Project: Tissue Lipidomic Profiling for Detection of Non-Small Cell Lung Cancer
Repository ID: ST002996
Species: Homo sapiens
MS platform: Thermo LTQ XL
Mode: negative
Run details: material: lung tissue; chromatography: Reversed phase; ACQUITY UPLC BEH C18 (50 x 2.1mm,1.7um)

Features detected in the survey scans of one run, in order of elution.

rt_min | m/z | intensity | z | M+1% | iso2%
1.09 | 354.2652 | 2.3e5 | - | - | -
1.09 | 451.2939 | 2.1e5 | - | - | -
1.09 | 682.3941 | 2.0e5 | - | - | -
1.09 | 548.2995 | 1.9e5 | - | - | -
1.09 | 648.3531 | 1.9e5 | - | - | -
1.09 | 227.0768 | 1.8e5 | - | - | -
1.09 | 725.3877 | 1.7e5 | - | - | -
1.09 | 746.4253 | 1.4e5 | - | - | -
1.12 | 769.4153 | 9.1e5 | - | - | -
1.12 | 694.3975 | 3.2e5 | - | - | -
1.12 | 594.3417 | 2.4e5 | - | - | -
1.12 | 737.3882 | 1.8e5 | - | - | -
1.15 | 610.3736 | 1.2e6 | 1 | 30 | -
1.15 | 771.3941 | 8.2e5 | - | - | -
1.15 | 769.3787 | 4.9e5 | - | - | -
1.15 | 506.3248 | 2.6e5 | - | - | -
1.15 | 144.0556 | 1.9e5 | - | - | -
1.19 | 664.4202 | 7.3e5 | - | - | -
1.19 | 751.4044 | 5.4e5 | - | - | -
1.19 | 634.3737 | 5.0e5 | - | - | -
1.19 | 753.3829 | 4.4e5 | - | - | -
1.19 | 133.0395 | 2.8e5 | - | - | -
1.22 | 497.2896 | 8.2e5 | - | - | -
1.22 | 449.2677 | 7.9e5 | - | - | -
1.22 | 368.3173 | 6.8e5 | - | - | -
1.22 | 550.3157 | 6.6e5 | - | - | -
1.22 | 257.2122 | 6.2e5 | - | - | -
1.22 | 592.3624 | 6.1e5 | - | - | -
1.22 | 475.2882 | 5.7e5 | - | - | -
1.22 | 523.3046 | 4.2e5 | - | - | -
1.22 | 410.2928 | 4.1e5 | - | - | -
1.22 | 429.3013 | 3.6e5 | - | - | -
1.22 | 497.3487 | 3.2e5 | - | - | -
1.22 | 635.3572 | 3.2e5 | - | - | -
1.24 | 388.2528 | 1.3e6 | - | - | -
1.24 | 337.2058 | 1.3e6 | - | - | -
1.24 | 368.2806 | 1.2e6 | 1 | 32 | -
1.24 | 457.3539 | 1.1e6 | - | - | -
1.24 | 506.2890 | 1.0e6 | 1 | 30 | -
1.24 | 649.3732 | 1.0e6 | - | - | -
1.24 | 447.3118 | 9.1e5 | - | - | -
1.24 | 314.2161 | 9.0e5 | - | - | -
1.24 | 479.3373 | 8.7e5 | - | - | -
1.24 | 394.3325 | 8.4e5 | - | - | -
1.24 | 402.3014 | 8.1e5 | - | - | -
1.24 | 389.2701 | 8.0e5 | - | - | -
1.24 | 441.3589 | 6.9e5 | - | - | -
1.24 | 588.3311 | 6.4e5 | - | - | -
1.24 | 873.4787 | 6.3e5 | - | - | -
1.24 | 392.2292 | 5.8e5 | - | - | -
1.24 | 407.2796 | 5.6e5 | - | - | -
1.24 | 377.2698 | 5.4e5 | - | - | -
1.24 | 505.3540 | 4.8e5 | - | - | -
1.24 | 638.3312 | 4.6e5 | - | - | -
1.24 | 831.4670 | 4.1e5 | - | - | -
1.24 | 792.9436 | 3.2e5 | - | - | -
1.24 | 356.2267 | 3.1e5 | - | - | -
1.24 | 662.3690 | 3.0e5 | - | - | -
1.24 | 847.4640 | 2.8e5 | - | - | -
1.24 | 341.2700 | 2.8e5 | - | - | -
1.24 | 838.5173 | 2.4e5 | - | - | -
1.26 | 449.3276 | 1.5e6 | 1 | 39 | -
1.26 | 509.3850 | 1.4e6 | 1 | 48 | -
1.26 | 381.2318 | 1.3e6 | - | - | -
1.26 | 507.3691 | 1.2e6 | 1 | 40 | -
1.26 | 485.3857 | 1.2e6 | 1 | 30 | -
1.26 | 433.2726 | 1.1e6 | - | - | -
1.26 | 576.3310 | 1.0e6 | 1 | 30 | -
1.26 | 425.2581 | 9.4e5 | - | - | -
1.26 | 409.2949 | 8.6e5 | - | - | -
1.26 | 675.3879 | 8.2e5 | 1 | 52 | -
1.26 | 362.2375 | 7.7e5 | - | - | -
1.26 | 379.2858 | 7.6e5 | - | - | -
1.26 | 551.3958 | 7.4e5 | - | - | -
1.26 | 467.3382 | 6.6e5 | - | - | -
1.26 | 428.3173 | 6.2e5 | - | - | -
1.26 | 723.4464 | 5.7e5 | - | - | -
1.26 | 423.3123 | 5.7e5 | - | - | -
1.26 | 609.4742 | 5.4e5 | - | - | -
1.26 | 327.2907 | 5.3e5 | - | - | -
1.26 | 393.2419 | 4.7e5 | - | - | -
1.26 | 561.3203 | 4.7e5 | - | - | -
1.26 | 301.2177 | 4.5e5 | - | - | -
1.26 | 505.2775 | 4.1e5 | - | - | -
1.26 | 520.3048 | 4.1e5 | - | - | -
1.26 | 839.4724 | 4.1e5 | - | - | -
1.26 | 622.3734 | 3.9e5 | - | - | -
1.26 | 459.3116 | 3.9e5 | - | - | -
1.26 | 205.0348 | 3.8e5 | - | - | -
1.26 | 621.4378 | 3.6e5 | - | - | -
1.26 | 353.2702 | 3.4e5 | - | - | -
1.26 | 653.3674 | 3.1e5 | - | - | -
1.26 | 741.3832 | 2.9e5 | - | - | -
1.26 | 546.2821 | 2.4e5 | - | - | -
1.26 | 704.3801 | 2.4e5 | - | - | -
1.27 | 461.3275 | 1.4e6 | 1 | 34 | -
1.27 | 435.3115 | 1.2e6 | 1 | 39 | -
1.27 | 405.2412 | 1.1e6 | - | - | -
1.27 | 554.3467 | 1.0e6 | - | - | -
1.27 | 533.3852 | 9.8e5 | 1 | 31 | -
